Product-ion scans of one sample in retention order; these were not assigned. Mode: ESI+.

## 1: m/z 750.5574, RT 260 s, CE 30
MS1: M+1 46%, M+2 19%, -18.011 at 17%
88.1125 999; 437.2520 225; 497.0355 208; 238.8980 208; 343.7138 203; 168.0371 200; 57.0750 150

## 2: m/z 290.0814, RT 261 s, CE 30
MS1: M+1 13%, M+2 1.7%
205.9874 999; 187.9769 239; 246.0188 134; 248.0343 91; 169.0857 45; 169.9666 41; 145.9661 37; 127.0757 22

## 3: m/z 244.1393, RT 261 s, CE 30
119.0192 999; 161.0658 886; 142.0348 756; 179.0762 503; 137.0294 342; 101.0088 302; 92.1001 205; 92.1061 176; 160.0454 176; 101.9505 124; 184.0822 105; 213.1952 97

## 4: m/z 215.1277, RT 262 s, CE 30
123.0797 999; 98.9848 662; 109.1015 640; 174.0601 620; 210.1496 604; 144.0193 598; 109.0651 585; 85.8660 520

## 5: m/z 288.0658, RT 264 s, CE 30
205.9870 999; 203.9933 262; 88.0761 218; 187.9768 169; 227.1971 150; 221.7839 139; 73.0864 136; 154.9371 101; 58.9055 100

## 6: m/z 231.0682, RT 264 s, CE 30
171.0645 999; 146.9742 951; 206.9880 903; 65.9572 589; 56.0747 563

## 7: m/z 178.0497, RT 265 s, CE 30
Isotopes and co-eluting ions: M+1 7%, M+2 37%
135.9570 999; 153.9669 981

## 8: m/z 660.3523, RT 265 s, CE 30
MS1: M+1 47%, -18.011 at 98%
135.0807 999; 92.1029 834; 519.3055 375; 51.8974 335; 55.9929 299

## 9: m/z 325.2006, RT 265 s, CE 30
284.2935 999; 73.9470 164; 58.0156 156; 55.9038 138

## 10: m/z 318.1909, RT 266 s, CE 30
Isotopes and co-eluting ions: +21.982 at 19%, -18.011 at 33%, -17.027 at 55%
160.1461 999; 295.0410 992; 284.2032 977; 53.9575 792

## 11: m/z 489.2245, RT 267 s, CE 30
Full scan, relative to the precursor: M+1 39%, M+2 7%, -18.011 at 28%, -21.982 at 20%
489.2229 999; 92.1028 697; 59.0611 450; 105.8849 322

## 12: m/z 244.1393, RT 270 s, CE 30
119.0190 999; 161.0658 778; 142.0349 473; 137.0296 310; 179.0759 307; 101.0088 203; 160.0453 191; 119.9596 110; 179.9577 82; 133.9914 63

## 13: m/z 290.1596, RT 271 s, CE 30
205.9875 999; 187.9771 262; 246.0185 120; 248.0338 81; 145.9666 50; 169.0863 48; 163.9772 38; 92.1003 34; 92.1060 32; 169.9661 27; 172.9902 26; 127.0752 21; 183.8496 21; 171.1905 20; 127.9559 20

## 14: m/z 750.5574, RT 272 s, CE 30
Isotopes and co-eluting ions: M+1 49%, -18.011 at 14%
88.1126 999; 335.5380 259; 98.4806 249; 65.6931 240; 80.3744 238; 130.4376 222; 66.8510 220; 102.1383 218; 56.5128 212; 74.7305 204; 63.2536 203

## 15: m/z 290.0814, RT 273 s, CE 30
205.9875 999; 187.9767 241; 246.0182 120; 248.0346 59; 169.0861 58; 169.9673 48; 145.9665 36; 227.1275 33; 127.0756 28; 163.9770 25

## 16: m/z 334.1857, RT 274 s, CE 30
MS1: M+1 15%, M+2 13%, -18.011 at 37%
92.1011 999; 92.1069 717; 115.8474 384; 97.0653 366

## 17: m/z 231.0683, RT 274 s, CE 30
92.1027 999; 111.0446 623; 171.0656 508; 61.9307 396

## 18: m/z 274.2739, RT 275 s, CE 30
274.2720 999; 146.1159 177; 133.8417 174; 210.1615 162

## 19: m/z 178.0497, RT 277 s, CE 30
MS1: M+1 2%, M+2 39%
92.1022 999; 153.9668 576; 155.0339 373

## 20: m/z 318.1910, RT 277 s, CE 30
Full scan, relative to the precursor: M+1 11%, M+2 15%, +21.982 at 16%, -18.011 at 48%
258.2696 999; 164.1063 878; 57.3302 867; 63.2357 864; 83.4425 862; 64.2300 846; 62.4992 767; 64.9898 757; 70.8707 728; 50.6999 645

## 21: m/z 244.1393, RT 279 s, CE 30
119.0190 999; 161.0657 987; 142.0349 724; 179.0758 409; 101.0087 336; 137.0293 275; 101.9501 147; 160.0458 143; 51.0417 79

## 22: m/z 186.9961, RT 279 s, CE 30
104.9925 999; 145.9664 985; 163.9771 983; 127.0759 541; 92.1019 441; 98.9847 403; 99.0807 375; 59.0385 273

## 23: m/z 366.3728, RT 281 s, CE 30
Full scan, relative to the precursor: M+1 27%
366.3718 999; 92.1039 689; 284.2945 619; 251.7663 388; 290.3165 323

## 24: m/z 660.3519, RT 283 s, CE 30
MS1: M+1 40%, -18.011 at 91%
135.0801 999; 209.1172 573; 92.1027 494; 593.6777 440; 302.2552 404; 455.2905 400; 412.2181 397; 430.9148 390

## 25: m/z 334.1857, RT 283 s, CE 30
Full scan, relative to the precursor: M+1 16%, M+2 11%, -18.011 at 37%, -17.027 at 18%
113.0278 999; 101.0700 971; 55.0550 954; 85.0529 950; 55.0090 872; 100.9830 843; 72.9105 815

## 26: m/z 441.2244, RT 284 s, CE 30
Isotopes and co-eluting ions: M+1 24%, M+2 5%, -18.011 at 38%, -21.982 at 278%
441.2225 999; 92.1026 328; 372.7119 289; 228.0887 280; 101.0599 248; 274.7233 245; 67.9473 226

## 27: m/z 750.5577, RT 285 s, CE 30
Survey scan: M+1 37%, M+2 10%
88.1126 999; 695.2415 318; 80.0912 265; 60.0743 247; 60.0879 230

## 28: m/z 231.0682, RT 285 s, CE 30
92.1026 999; 206.9881 592; 226.0672 430; 69.0713 345

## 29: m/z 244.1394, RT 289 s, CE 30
119.0191 999; 161.0657 843; 142.0347 555; 179.0762 466; 137.0293 302; 101.0086 227; 160.0453 164; 101.9501 78; 143.0557 70; 179.9779 61; 124.0248 58; 160.9869 49; 203.1122 44; 184.0818 26; 192.8990 23; 130.0614 21

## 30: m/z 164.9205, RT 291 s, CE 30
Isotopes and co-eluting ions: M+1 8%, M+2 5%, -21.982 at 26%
164.9200 999; 123.0805 124; 63.9657 112; 142.0342 112; 79.9702 95

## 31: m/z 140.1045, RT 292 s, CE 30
116.9722 999; 58.0660 549; 140.1051 543; 111.0656 306; 57.9357 142; 74.0971 104; 112.0746 100; 97.0503 91; 98.0585 43; 50.0339 35; 53.0053 33

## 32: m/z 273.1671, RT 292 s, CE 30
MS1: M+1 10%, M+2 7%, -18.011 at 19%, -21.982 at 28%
273.1660 999; 85.2632 140; 96.7463 125; 72.7523 117; 96.1252 116; 90.3492 115; 269.3575 109; 87.4877 106; 66.6479 105; 256.4647 105; 56.2344 105; 70.1916 104

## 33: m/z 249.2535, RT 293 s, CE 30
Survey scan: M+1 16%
132.1383 999; 118.1227 382; 206.7832 63

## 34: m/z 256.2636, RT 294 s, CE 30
256.2600 999; 140.1429 940; 92.1040 490; 58.0659 246; 235.7978 214; 56.8963 186; 60.0695 166

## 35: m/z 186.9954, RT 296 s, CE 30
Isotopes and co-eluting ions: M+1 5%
104.9928 999; 98.9847 145; 140.9943 138; 167.0954 110; 140.1675 109; 59.9936 97; 71.9674 85

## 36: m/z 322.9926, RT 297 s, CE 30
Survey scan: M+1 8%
109.0285 999; 127.0390 872; 92.1049 445; 207.0050 430; 203.9975 333; 118.0369 265; 60.9484 258; 64.9042 248

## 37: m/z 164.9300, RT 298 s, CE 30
164.9305 999; 142.0347 430; 119.0189 377; 62.9824 223; 119.0858 200; 101.0088 195; 92.1026 129; 153.0880 129; 147.1177 128; 95.0858 125; 123.0813 114; 98.9537 112

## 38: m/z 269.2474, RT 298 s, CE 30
104.9927 999; 81.9984 187; 251.3091 149; 136.8567 148; 75.9579 138; 53.0261 135

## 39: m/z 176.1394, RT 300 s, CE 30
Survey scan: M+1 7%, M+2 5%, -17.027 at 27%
118.0865 999; 176.1433 578; 69.0463 278; 70.9403 262

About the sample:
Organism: Homo sapiens
Mass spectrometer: Thermo Q Exactive Orbitrap
Extract: MeOH:MeCN:H2O (5:3:2)
Material: cultured CD34+-derived reticulocytes
Method: lipidomics, positive mode
Study: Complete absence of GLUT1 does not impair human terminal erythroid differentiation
